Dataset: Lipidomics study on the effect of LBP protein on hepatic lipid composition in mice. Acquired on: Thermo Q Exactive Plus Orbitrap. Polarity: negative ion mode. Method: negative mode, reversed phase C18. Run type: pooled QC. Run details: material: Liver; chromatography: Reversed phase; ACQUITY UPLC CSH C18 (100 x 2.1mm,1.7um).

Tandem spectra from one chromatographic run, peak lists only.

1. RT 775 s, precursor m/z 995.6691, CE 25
+ (up to 5%) at m/z 78.0976 / 219.0807 / 421.2630 / 437.8651.
++ (5 to 25%) at m/z 180.9731 / 301.2130 / 799.6721.
++++ (over 60%) at m/z 112.9846.

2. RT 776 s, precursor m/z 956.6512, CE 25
+ (up to 5%) at m/z 187.0952 / 285.9255 / 301.1354 / 301.1792 / 302.9376 / 332.9386 / 726.7838.
++ (5 to 25%) at m/z 100.9327 / 112.9846 / 301.2216.
++++ (over 60%) at m/z 115.9197 / 158.9747.

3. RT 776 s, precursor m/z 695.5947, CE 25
+++ (25 to 60%) at m/z 86.9042 / 87.0078 / 230.1685 / 514.0220 / 649.6284.
++++ (over 60%) at m/z 115.9201 / 411.1845 / 439.2157.

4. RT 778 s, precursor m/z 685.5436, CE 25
+ (up to 5%) at m/z 89.9602 / 413.2041.
++ (5 to 25%) at m/z 168.0693 / 267.2314 / 268.2366 / 301.2068 / 301.2439 / 395.3756 / 401.3035.
++++ (over 60%) at m/z 255.2328 / 283.2646 / 639.6124.

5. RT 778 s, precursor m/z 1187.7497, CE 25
+ (up to 5%) at m/z 75.0541 / 88.9871 / 394.9880 / 416.2290 / 718.7759 / 1064.3278.
++ (5 to 25%) at m/z 78.9581 / 280.2349 / 281.2482 / 301.2301 / 415.2259 / 434.2368 / 435.2489 / 489.2605 / 695.4614 / 697.4791.
+++ (25 to 60%) at m/z 279.2328 / 433.2357.
++++ (over 60%) at m/z 152.9949 / 1187.7493.

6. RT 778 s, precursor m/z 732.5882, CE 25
+ (up to 5%) at m/z 115.9194 / 276.7204 / 301.2314 / 343.1423 / 374.8353.
++ (5 to 25%) at m/z 99.0079 / 283.2644 / 494.3647.
++++ (over 60%) at m/z 255.2328.

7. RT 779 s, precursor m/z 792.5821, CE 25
+ (up to 5%) at m/z 99.9250 / 144.8988 / 157.9217 / 279.2321 / 281.2476 / 301.1977 / 342.9005 / 348.0305 / 400.2207 / 401.3181 / 425.4507 / 535.7960 / 546.1464.
++ (5 to 25%) at m/z 100.9328 / 255.2324 / 283.2652 / 301.2322 / 329.2464.
++++ (over 60%) at m/z 115.9197 / 158.9747.

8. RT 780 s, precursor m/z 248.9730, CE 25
+ (up to 5%) at m/z 112.9846.
++++ (over 60%) at m/z 248.9729.

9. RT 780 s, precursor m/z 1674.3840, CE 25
+ (up to 5%) at m/z 78.9579 / 88.8513 / 88.9628 / 859.6942.
++ (5 to 25%) at m/z 168.0424.
++++ (over 60%) at m/z 799.6704 / 800.6735.

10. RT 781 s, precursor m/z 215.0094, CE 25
+ (up to 5%) at m/z 214.9606 / 215.0484 / 215.0579 / 215.1277.
++++ (over 60%) at m/z 215.0094.

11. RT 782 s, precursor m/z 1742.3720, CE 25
+++ (25 to 60%) at m/z 799.6708 / 800.6726.
++++ (over 60%) at m/z 112.9846.

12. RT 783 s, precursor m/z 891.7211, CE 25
+ (up to 5%) at m/z 79.8696 / 121.1315 / 211.2321 / 331.9719 / 680.2322 / 831.8320.
++ (5 to 25%) at m/z 78.9578 / 168.0429.
++++ (over 60%) at m/z 831.6966.

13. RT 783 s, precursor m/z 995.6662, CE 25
+ (up to 5%) at m/z 230.1719 / 301.2110.
++ (5 to 25%) at m/z 180.9725 / 799.6711.
++++ (over 60%) at m/z 112.9847.

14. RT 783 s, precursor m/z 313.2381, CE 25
++ (5 to 25%) at m/z 90.9687 / 269.2135 / 301.2024 / 301.2434.
+++ (25 to 60%) at m/z 255.2336.
++++ (over 60%) at m/z 75.0076 / 313.2388.

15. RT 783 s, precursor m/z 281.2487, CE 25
+ (up to 5%) at m/z 91.0139.
++++ (over 60%) at m/z 281.2483.

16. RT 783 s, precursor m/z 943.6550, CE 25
+ (up to 5%) at m/z 127.9304 / 151.0184 / 220.2783 / 550.3679 / 656.3086 / 799.8459.
++ (5 to 25%) at m/z 128.9588 / 129.0179 / 168.0420 / 301.2365.
++++ (over 60%) at m/z 799.6711.

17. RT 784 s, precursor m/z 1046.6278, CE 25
++ (5 to 25%) at m/z 99.9246 / 115.9196 / 126.1374 / 156.0051 / 157.9304 / 175.9410 / 234.1754 / 273.8874 / 291.0050 / 301.2192 / 542.0621 / 813.1576.
+++ (25 to 60%) at m/z 894.5964.
++++ (over 60%) at m/z 187.9414 / 231.9316.

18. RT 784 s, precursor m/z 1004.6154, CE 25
++ (5 to 25%) at m/z 177.0566 / 189.9308.
+++ (25 to 60%) at m/z 145.9408 / 660.3588 / 898.5865 / 944.5958.
++++ (over 60%) at m/z 267.9679.

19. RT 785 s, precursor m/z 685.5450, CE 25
++ (5 to 25%) at m/z 83.8672 / 108.1153 / 210.1525 / 440.4857.
+++ (25 to 60%) at m/z 229.8652 / 255.2331 / 537.8744.
++++ (over 60%) at m/z 639.6157.

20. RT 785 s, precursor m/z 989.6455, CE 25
+ (up to 5%) at m/z 127.0798 / 265.8178 / 417.1713 / 419.9668 / 799.6717.
++ (5 to 25%) at m/z 118.9653 / 301.2370.
+++ (25 to 60%) at m/z 146.9603.
++++ (over 60%) at m/z 174.9554.

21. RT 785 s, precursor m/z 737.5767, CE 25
+++ (25 to 60%) at m/z 89.0236 / 108.9834 / 110.1351 / 110.9314 / 309.2809 / 415.1405 / 499.0956 / 500.3451 / 527.9188 / 737.5692.
++++ (over 60%) at m/z 115.0199 / 281.2485.

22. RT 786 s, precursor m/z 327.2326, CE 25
++ (5 to 25%) at m/z 301.1966 / 324.7273.
+++ (25 to 60%) at m/z 75.0075 / 301.2303.
++++ (over 60%) at m/z 283.2424 / 327.2278.

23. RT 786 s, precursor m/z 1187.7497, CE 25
+ (up to 5%) at m/z 140.1873.
++ (5 to 25%) at m/z 78.9582 / 281.2470 / 301.2168 / 415.2268 / 417.2380 / 434.2400 / 439.1944 / 471.6505 / 697.4821.
+++ (25 to 60%) at m/z 279.2331 / 433.2359 / 1187.7462.
++++ (over 60%) at m/z 152.9951.

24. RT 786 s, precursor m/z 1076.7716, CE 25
++ (5 to 25%) at m/z 110.9333 / 112.9848 / 259.2430 / 301.2092 / 431.1403 / 790.5471 / 979.1520.
+++ (25 to 60%) at m/z 283.2632.
++++ (over 60%) at m/z 303.2338 / 1076.7686.

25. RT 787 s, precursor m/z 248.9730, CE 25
+ (up to 5%) at m/z 112.9846.
++++ (over 60%) at m/z 248.9729.

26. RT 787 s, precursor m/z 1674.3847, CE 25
+ (up to 5%) at m/z 78.9581 / 88.8513 / 88.9627 / 301.2108 / 859.6895 / 860.6909.
++ (5 to 25%) at m/z 168.0422.
++++ (over 60%) at m/z 799.6700 / 800.6733.

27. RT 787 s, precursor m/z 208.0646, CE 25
+ (up to 5%) at m/z 147.9010 / 163.9879 / 164.0709 / 164.1073.
++++ (over 60%) at m/z 208.0643.

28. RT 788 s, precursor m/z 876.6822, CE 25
++ (5 to 25%) at m/z 327.2319 / 353.3393 / 559.5870 / 830.6836.
+++ (25 to 60%) at m/z 301.2259 / 876.6738.
++++ (over 60%) at m/z 799.6696.

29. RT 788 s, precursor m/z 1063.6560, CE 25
++ (5 to 25%) at m/z 180.9723 / 248.9596 / 301.2243 / 799.6749.
++++ (over 60%) at m/z 112.9846.

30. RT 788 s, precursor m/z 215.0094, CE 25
+ (up to 5%) at m/z 214.9608 / 214.9701 / 215.1276.
++++ (over 60%) at m/z 215.0093.

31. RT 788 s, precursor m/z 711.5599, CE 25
+ (up to 5%) at m/z 133.1702 / 162.8564 / 322.8212 / 326.6517 / 424.5152.
++ (5 to 25%) at m/z 89.0231 / 281.2491 / 366.3458 / 408.3823 / 409.3898 / 421.3880.
++++ (over 60%) at m/z 665.6288.

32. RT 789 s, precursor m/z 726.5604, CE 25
+ (up to 5%) at m/z 79.0592 / 301.2317 / 680.6275 / 711.3900 / 711.6807.
++ (5 to 25%) at m/z 219.0661 / 696.5091.
+++ (25 to 60%) at m/z 726.5598.
++++ (over 60%) at m/z 711.5358.

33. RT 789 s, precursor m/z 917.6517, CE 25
+ (up to 5%) at m/z 144.0599 / 326.9281 / 541.8217.
+++ (25 to 60%) at m/z 799.6723.
++++ (over 60%) at m/z 102.9558.

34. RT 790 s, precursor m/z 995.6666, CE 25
++ (5 to 25%) at m/z 180.9721.
+++ (25 to 60%) at m/z 799.6686.
++++ (over 60%) at m/z 112.9846.

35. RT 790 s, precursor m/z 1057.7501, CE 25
+ (up to 5%) at m/z 218.8105 / 240.7547.
++ (5 to 25%) at m/z 146.9601 / 195.1125 / 242.9435 / 255.2329 / 281.2814 / 283.2414 / 301.2232 / 782.2560.
+++ (25 to 60%) at m/z 327.2335 / 1057.7500.
++++ (over 60%) at m/z 174.9549 / 281.2486.

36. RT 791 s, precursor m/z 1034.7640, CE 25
+ (up to 5%) at m/z 84.8940 / 110.9384 / 112.9848 / 169.0751 / 281.2476 / 687.4664.
++ (5 to 25%) at m/z 78.9579 / 96.9682 / 241.0120 / 279.2323 / 280.2346 / 630.4894 / 872.7158.
++++ (over 60%) at m/z 1034.7643.

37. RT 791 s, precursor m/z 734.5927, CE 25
+ (up to 5%) at m/z 111.8683 / 144.9075 / 182.9808 / 252.2237 / 255.0450 / 408.0229 / 601.6469 / 703.3847 / 709.4949.
++ (5 to 25%) at m/z 301.2153.
+++ (25 to 60%) at m/z 87.0076.
++++ (over 60%) at m/z 112.9845.

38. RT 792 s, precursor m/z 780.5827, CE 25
++ (5 to 25%) at m/z 112.9846 / 303.2337 / 327.8212 / 535.2828 / 602.9387.
+++ (25 to 60%) at m/z 301.2110 / 780.5886.
++++ (over 60%) at m/z 115.9198 / 158.9743.

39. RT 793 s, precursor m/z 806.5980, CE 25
+ (up to 5%) at m/z 99.9249 / 116.9276.
++ (5 to 25%) at m/z 100.9326.
++++ (over 60%) at m/z 115.9197 / 158.9746.

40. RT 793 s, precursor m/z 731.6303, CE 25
+ (up to 5%) at m/z 78.9846 / 237.2202 / 263.2383 / 350.8961 / 616.6095.
++ (5 to 25%) at m/z 82.9528 / 83.0240 / 301.2206 / 390.3729.
+++ (25 to 60%) at m/z 646.6157.
++++ (over 60%) at m/z 84.0079.
